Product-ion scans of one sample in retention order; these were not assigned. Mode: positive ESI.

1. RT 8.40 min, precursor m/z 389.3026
81.0686 15
95.0835 18
107.0825 17
111.0408 14
129.0481 42
133.1032 23
147.0645 25
147.1230 20
149.0232 23
181.0475 35
242.1797 23
263.0187 84
269.0741 36
305.1534 16
306.1824 16
329.0025 44
329.2385 30
345.0134 55
345.0292 41
372.2367 14
372.3217 127
389.3048 999

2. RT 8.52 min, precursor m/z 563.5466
71.0900 205
88.1134 684
423.1284 999

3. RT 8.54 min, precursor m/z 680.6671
149.1297 23
239.2390 37
263.2339 96
381.2970 118
381.3141 45
383.3128 712
407.3144 904
409.3290 293
435.3471 74
495.2587 104
519.4340 41
547.4551 45
551.3287 94
575.5002 999
575.5605 33
607.3859 173
645.5655 48
663.4048 40
663.4554 441
663.5479 43
680.6606 48

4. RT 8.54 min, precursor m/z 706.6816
59.0605 78
59.0669 16
100.1157 20
435.3512 28
463.3734 29
519.4437 124
573.4848 33
591.5524 149
629.5125 85
629.5355 67
706.6812 999

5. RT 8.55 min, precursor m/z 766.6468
102.1290 69
184.0712 566
453.3654 97
465.3555 221
467.3723 474
467.4002 344
492.3995 50
493.3843 999
577.5159 164
577.5375 164
581.5591 164
625.5109 455
651.5480 232
707.4956 60

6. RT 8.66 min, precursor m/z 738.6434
88.1130 168
179.0001 21
180.0051 26
194.9816 20
297.1534 21
395.2572 25
433.2788 23
433.3017 37
446.3749 34
580.5336 87
619.5065 999
651.5266 42
703.5733 207
703.6152 24
721.4704 22
721.5819 35
721.6234 43

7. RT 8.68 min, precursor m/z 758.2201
147.0648 19
184.0732 6
207.0314 16
221.0834 34
266.9991 8
281.0503 165
295.1030 9
326.9656 15
341.0173 74
355.0695 51
415.0367 54
429.0881 84
503.1053 136
741.1918 5
755.7957 6
758.2202 999

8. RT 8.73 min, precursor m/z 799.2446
59.0635 70
114.1380 6
149.0242 25
184.0874 6
361.2872 8
391.2854 69
392.2841 85
629.2616 18
658.6381 11
659.6744 11
695.0628 28
721.1497 15
737.0244 12
737.0972 12
737.4697 6
739.1180 12
739.4691 43
739.5718 27
781.1227 8
781.2490 16
799.2446 999

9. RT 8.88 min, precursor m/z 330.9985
80.9746 26
91.0546 148
92.0593 44
92.0711 28
98.9849 999
104.9939 47
149.0220 183
150.0245 123
174.9937 145
176.9885 429
205.0911 49
206.0881 103
249.0067 36
252.9949 361
254.9957 207
270.8714 28
270.8957 38
270.9459 38
271.9339 47
314.1363 82
314.1508 194
331.0001 769

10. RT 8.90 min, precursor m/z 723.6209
59.0625 123
88.1125 9
264.2726 13
323.2215 41
453.2147 14
495.2667 27
551.3044 9
551.3304 13
573.4844 13
574.4667 19
580.3707 12
607.3803 29
608.5638 39
632.6295 23
650.6426 19
663.4515 71
663.4893 19
663.5165 22
663.5439 12
706.5012 391
721.3090 22
723.6161 999

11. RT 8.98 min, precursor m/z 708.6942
59.0623 90
239.2336 33
263.2368 47
339.2903 27
407.3170 42
409.3305 562
411.3461 709
435.3451 890
437.3658 119
463.3808 52
465.3919 30
491.4087 53
493.4214 28
519.4569 25
521.4528 111
549.4785 50
575.5026 999
603.5348 314
632.6292 49
673.6142 103
691.5692 32
708.6894 964

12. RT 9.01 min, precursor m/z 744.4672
184.0722 33
216.8976 22
272.9225 159
337.2733 42
423.3849 28
455.1862 48
591.1794 76
599.4993 999
600.5062 71
603.5289 86
609.1892 95
627.1988 36
744.4622 897

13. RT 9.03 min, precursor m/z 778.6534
193.0140 46
209.0098 21
221.0467 206
237.0414 36
461.2919 70
473.3276 299
489.3292 31
575.4990 21
710.3686 30
713.5735 39
722.5372 45
725.6095 134
743.6200 999
760.6412 38
761.6246 112
778.6532 889

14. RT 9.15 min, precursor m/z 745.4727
184.0746 13
198.8878 13
216.9004 49
272.9259 226
337.2709 15
339.2963 40
455.1807 82
591.1804 13
591.2010 12
592.1616 23
593.2028 23
599.5013 545
600.4915 12
600.5162 29
601.5166 578
602.5241 12
604.5395 80
609.1666 26
609.2014 24
611.2036 95
745.4720 999

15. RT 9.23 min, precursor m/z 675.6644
360.3508 492
640.6260 999
658.6368 39
675.6634 170

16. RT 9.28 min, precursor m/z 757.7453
83.0867 17
100.1125 276
281.0514 8
337.2393 86
338.2437 72
397.2967 10
398.2916 6
503.1066 7
637.5399 6
696.5845 11
697.5845 203
755.3423 6
757.7414 999

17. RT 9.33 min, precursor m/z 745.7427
88.0748 18
88.1125 542
573.4882 27
604.5219 21
679.6104 13
680.6263 13
685.4990 29
745.7429 999

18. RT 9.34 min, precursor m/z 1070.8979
413.2666 979
414.2677 28
680.6194 999
1070.8892 973

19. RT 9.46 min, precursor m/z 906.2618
147.0649 5
207.0316 11
221.0824 33
266.9971 9
281.0495 38
295.1050 11
341.0171 47
355.0691 116
369.1217 6
400.9829 6
415.0351 13
429.0861 173
489.0562 6
503.1065 15
577.1290 6
651.1414 7
889.2378 12
906.2550 999

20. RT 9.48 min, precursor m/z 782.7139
88.1131 391
155.0696 32
184.0719 358
523.4777 461
537.4636 40
551.5028 220
588.4962 63
747.6186 386
782.7241 999

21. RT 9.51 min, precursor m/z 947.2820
59.0611 29
562.4890 8
947.2836 999

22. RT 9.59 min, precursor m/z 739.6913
439.3771 318
440.3798 432
465.3921 499
466.3965 999
467.4071 100
468.4131 172
493.4224 129
494.4280 269
495.4418 66
496.4436 114
521.4518 106
522.4575 303
523.4702 89
524.4727 278
549.4893 90
550.4901 268
551.5027 46
552.5063 154
577.5150 158
578.5220 737
721.7245 142
722.6410 35

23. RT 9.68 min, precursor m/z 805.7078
59.0632 149
301.1291 96
413.2651 551
414.2697 999
415.2706 443
415.2987 151
505.4118 130
506.4333 83
519.4351 95
519.4502 269
545.4561 173
550.4589 87
599.4961 119
727.6203 75
745.5043 253
745.6137 404
745.6415 95
787.5840 104
787.6354 130
787.6729 162
787.7147 130
803.0756 105

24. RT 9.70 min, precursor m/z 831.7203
59.0652 68
59.0769 9
341.0245 10
355.0669 18
527.4059 24
602.5269 7
625.5003 7
831.7183 999

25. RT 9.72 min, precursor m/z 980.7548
207.0288 21
221.0834 71
281.0491 131
282.0474 36
291.2285 83
341.0168 69
342.0161 20
355.0661 125
356.0697 54
415.0395 23
429.0845 162
430.0847 91
503.1035 121
504.1023 96
655.4909 113
963.7216 999
964.2477 35
980.7543 284

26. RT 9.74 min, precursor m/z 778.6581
221.0468 171
461.2955 64
473.3299 296
479.4083 362
481.4247 396
491.4070 64
493.4231 201
505.4267 191
507.4393 370
519.4393 371
521.4548 97
533.4522 144
535.4675 252
547.4687 118
561.4846 381
563.5026 98
575.5002 185
589.5132 82
603.5270 85
725.6046 106
743.6149 999
761.6436 123

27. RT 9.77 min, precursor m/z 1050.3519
88.1116 223
605.1247 33
795.6532 25
847.6837 26
847.7186 39
965.7592 55
999.8016 126
1015.8347 56
1050.3457 999

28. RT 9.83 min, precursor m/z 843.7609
543.4393 120
544.4395 239
545.4537 384
546.4561 757
547.4706 395
548.4728 757
569.4508 76
570.4552 152
571.4670 128
572.4742 331
573.4846 73
574.4890 223
576.5048 119
597.4860 154
598.4878 427
599.5015 144
600.5031 359
601.5123 83
602.5198 312
626.5253 56
808.6868 128
826.6942 999

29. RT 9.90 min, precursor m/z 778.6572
193.0155 49
221.0470 196
237.0447 36
461.2956 66
473.3276 322
489.3271 32
491.3469 42
507.4472 24
551.4939 25
577.5217 48
713.5649 41
725.6086 137
731.5778 28
743.6176 999
761.6174 64
761.6406 44
778.6575 828

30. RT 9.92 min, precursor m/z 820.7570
519.4351 241
520.4408 738
521.4476 999
522.4568 966
523.4601 991
545.4526 74
546.4574 280
547.4636 540
548.4717 764
549.4755 882
573.4835 76
574.4862 338
575.4923 591
576.5029 392
577.5073 502
601.5154 99
602.5200 417
603.5219 731
605.5381 39
785.6830 66
803.6978 403
818.1017 52

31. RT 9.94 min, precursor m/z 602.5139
81.0685 13
88.1114 105
212.1204 20
246.2203 5
385.3247 7
602.5202 999

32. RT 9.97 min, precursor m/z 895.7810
311.2578 54
337.2714 70
547.4726 96
548.4708 152
573.4849 570
574.4894 867
575.4983 42
576.5023 81
595.4747 85
596.4730 162
597.4857 276
598.4890 644
599.5035 186
600.5045 359
601.5177 63
602.5175 116
623.5015 132
624.5043 321
650.5241 105
860.7189 105
878.7250 999
892.9086 41

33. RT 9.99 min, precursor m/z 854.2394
548.7726 67
549.7787 638
550.7675 30
550.7957 15
550.8127 37
599.4898 16
611.8573 21
611.9376 21
612.8684 16
612.8848 47
613.8862 289
614.8774 21
614.8957 16
849.6943 279
854.2341 999

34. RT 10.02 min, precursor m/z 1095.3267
59.0638 46
268.9917 18
849.6849 31
849.7121 16
925.7731 33
991.4905 25
1095.3260 999

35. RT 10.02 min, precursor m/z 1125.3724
88.1093 33
88.1154 128
298.9203 52
517.1446 52
850.6854 66
885.6283 113
885.6783 999
1125.3707 500

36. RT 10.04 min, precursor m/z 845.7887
261.2216 72
545.4537 312
546.4576 568
547.4697 540
548.4738 999
549.4836 460
550.4901 834
571.4688 344
572.4735 698
573.4856 370
574.4897 788
575.5002 194
576.5046 392
578.5169 64
599.4995 226
600.5041 591
601.5154 144
602.5189 395
604.5361 74
810.7026 205
828.7138 916
843.0438 79

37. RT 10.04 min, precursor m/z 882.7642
135.1170 38
149.1317 44
163.1476 34
177.1630 31
181.0837 25
197.0798 671
198.0833 272
199.0845 74
203.1791 38
231.1022 29
237.1092 61
238.1120 39
263.1237 33
535.4711 27
561.4800 78
585.4816 28
587.4946 27
783.6237 63
797.6378 27
833.6687 35
847.6790 109
865.6961 999

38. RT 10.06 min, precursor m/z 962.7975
59.0634 11
100.1141 34
675.5002 8
875.6942 26
877.7076 271
902.7148 28
902.7378 11
918.7171 6
927.7982 10
945.7938 22
962.7931 999

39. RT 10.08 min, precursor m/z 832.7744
263.2373 31
519.4422 24
533.4534 417
535.4709 999
537.4865 74
545.4534 56
547.4701 372
549.4860 51
559.4713 255
561.4862 694
563.5022 46
573.4868 585
575.5019 198
577.5179 36
587.5009 252
589.5169 116
601.5186 186
603.5329 26
615.5349 26
797.6995 42
815.7071 210
830.0794 30

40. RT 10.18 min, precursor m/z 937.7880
59.0634 25
836.7220 23
852.7118 999
937.7931 579

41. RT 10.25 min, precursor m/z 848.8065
546.4613 30
547.4677 207
548.4734 421
549.4804 605
550.4893 643
551.4941 715
552.5051 213
553.5099 189
573.4860 201
574.4905 748
575.4948 999
576.5071 502
577.5079 607
578.5198 130
579.5227 160
601.5176 46
602.5206 210
603.5247 278
604.5331 58
605.5375 95
813.7208 93
831.7328 378

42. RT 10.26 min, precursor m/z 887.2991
59.0628 14
575.4854 8
575.5134 8
580.8236 38
581.8322 238
582.8414 307
583.8222 8
583.8395 15
583.8634 11
588.4914 11
597.4940 28
601.5128 29
607.5172 22
612.8865 8
613.8849 108
613.9199 28
614.8963 219
870.7877 7
877.6630 10
877.7247 176
884.9739 15
887.2986 999

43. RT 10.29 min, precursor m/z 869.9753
575.5061 110
839.7153 999

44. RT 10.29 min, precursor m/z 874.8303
261.2203 32
262.2241 28
263.2348 29
264.2383 22
551.4932 22
573.4841 156
574.4889 430
575.4966 718
576.5048 837
577.5088 999
578.5206 294
579.5240 325
599.5009 167
600.5054 589
601.5095 807
602.5223 173
603.5232 238
604.5369 28
605.5394 34
839.7377 124
857.7474 808
871.9849 57

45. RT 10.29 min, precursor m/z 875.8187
573.4877 70
574.4847 278
575.4930 616
576.4998 940
577.5082 984
578.5118 999
579.5223 364
580.5253 264
599.4932 42
600.5040 324
601.5076 770
602.5128 757
603.5234 208
604.5284 136
840.7335 122
858.7512 887

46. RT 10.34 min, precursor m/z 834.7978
239.2354 20
263.2336 30
313.2732 45
339.2900 36
521.4561 59
523.4680 24
533.4548 37
535.4719 542
537.4864 808
547.4708 149
549.4858 316
551.5028 71
561.4861 999
563.5023 439
565.5186 44
575.5013 734
577.5178 582
589.5176 183
591.5339 79
603.5334 33
817.7244 49

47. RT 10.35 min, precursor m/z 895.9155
88.1122 999
89.1159 263
116.1466 142
551.4995 102
551.5240 171
591.8099 161
592.8289 126
593.8427 129
593.8677 132
594.8234 103
594.8493 190
595.8467 103
596.8508 184
607.8624 199
608.8436 121
608.8631 98
609.8680 176
610.8786 134
827.7039 692
829.7066 213
830.6961 107
860.7136 267

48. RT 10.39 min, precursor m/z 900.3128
287.2364 65
288.2397 49
313.2732 84
314.2749 50
551.5046 57
552.5064 121
576.5039 65
577.5164 462
578.5212 999
579.5239 596
599.5003 119
600.5069 292
601.5118 311
602.5238 121
603.5260 137
604.5437 55
625.5167 131
626.5231 410
627.5251 315
882.7576 162
883.7640 481
900.3066 214

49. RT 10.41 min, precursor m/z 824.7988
521.4545 22
522.4601 52
523.4661 232
524.4741 504
525.4769 487
549.4847 226
550.4893 763
551.4943 999
552.5052 276
553.5095 327
577.5172 86
578.5214 363
579.5251 481
581.5412 36
607.5534 32
807.7378 38

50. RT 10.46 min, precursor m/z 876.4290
263.2345 28
264.2397 22
265.2502 22
574.4893 30
575.5016 364
576.5058 904
577.5104 999
578.5201 786
579.5236 721
601.5173 236
602.5211 721
603.5245 761
604.5353 108
605.5386 114
841.7474 50
858.7616 35
859.7640 295
873.9952 49

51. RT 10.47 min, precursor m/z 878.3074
575.5018 85
576.5040 388
577.5093 679
577.5495 62
578.5119 999
579.5217 803
580.5286 518
581.5283 107
581.5565 30
601.5233 40
601.5523 24
602.5215 278
603.5239 598
604.5303 560
605.5364 277
606.5372 90
842.7504 38
860.7308 53
860.7683 110
860.8057 21
861.7686 114
874.9591 31

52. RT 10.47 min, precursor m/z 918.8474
612.8819 91
613.8884 999
614.8934 675
615.8962 52
918.8430 62

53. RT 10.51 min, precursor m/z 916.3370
610.8714 56
611.8776 538
612.8851 486
613.8908 200
614.8954 25
913.4121 11
916.3379 999

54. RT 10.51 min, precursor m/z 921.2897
611.8811 101
612.8866 74
613.8956 200
614.8918 668
615.8979 999
616.9017 931
617.9056 47
632.8488 62

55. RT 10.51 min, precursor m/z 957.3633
59.0611 81
100.1107 59
578.5201 56
603.5243 43
603.5520 43
674.5179 30
674.5368 45
921.2784 53
921.3138 53
954.7329 36
957.3616 999

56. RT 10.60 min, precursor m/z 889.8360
566.5178 34
575.5033 143
576.5033 276
577.5181 34
578.5265 46
587.5026 41
588.5031 111
589.5166 466
590.5181 999
591.5344 331
592.5366 701
601.5151 234
602.5176 464
603.5309 140
604.5343 350
615.5342 96
616.5331 286
617.5526 41
618.5533 57
854.7639 30
872.7745 210
886.9692 40

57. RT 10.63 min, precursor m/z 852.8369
549.4831 27
550.4899 90
551.4991 281
552.5052 602
553.5080 632
577.5176 269
578.5212 848
579.5239 999
580.5322 48
581.5403 60
606.5485 29
607.5555 43
835.7628 41
850.0640 23

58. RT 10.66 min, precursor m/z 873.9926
575.5082 211
576.4968 185
576.5295 53
577.5196 159
599.4920 540
600.5121 999
601.4946 405
602.5266 270
856.7811 64

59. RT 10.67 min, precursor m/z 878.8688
575.4991 70
576.5051 228
577.5141 558
578.5200 940
579.5231 999
580.5358 199
581.5397 204
603.5326 168
604.5363 589
605.5392 683
606.5521 37
607.5543 46
861.7780 107
875.9966 40

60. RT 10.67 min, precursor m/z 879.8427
575.4976 21
576.5020 124
577.5109 316
578.5185 691
579.5234 999
580.5268 828
581.5378 165
582.5422 133
603.5335 51
604.5344 288
605.5394 561
606.5425 498
607.5501 26
608.5540 26
862.7787 75
877.0054 31

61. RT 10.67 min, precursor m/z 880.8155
576.5045 13
577.5121 44
578.5158 107
579.5229 206
580.5269 238
581.5278 170
582.5412 39
583.5420 20
604.5347 29
605.5378 92
606.5430 133
607.5449 90
608.5663 8
623.4969 11
863.7850 22
880.8102 999

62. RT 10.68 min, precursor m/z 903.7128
265.2508 37
339.2882 26
575.5011 24
576.5040 46
577.5166 33
578.5213 60
601.5167 292
602.5199 469
603.5313 726
604.5346 999
605.5489 261
606.5495 415
629.5463 40
630.5515 93
868.7800 37
886.7917 247
900.9329 46

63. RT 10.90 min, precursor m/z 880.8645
551.4987 59
577.5141 239
578.5198 698
579.5245 999
580.5369 701
581.5385 803
605.5503 124
606.5527 496
607.5552 666
863.7899 37

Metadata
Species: Homo sapiens
Material: plasma
Study: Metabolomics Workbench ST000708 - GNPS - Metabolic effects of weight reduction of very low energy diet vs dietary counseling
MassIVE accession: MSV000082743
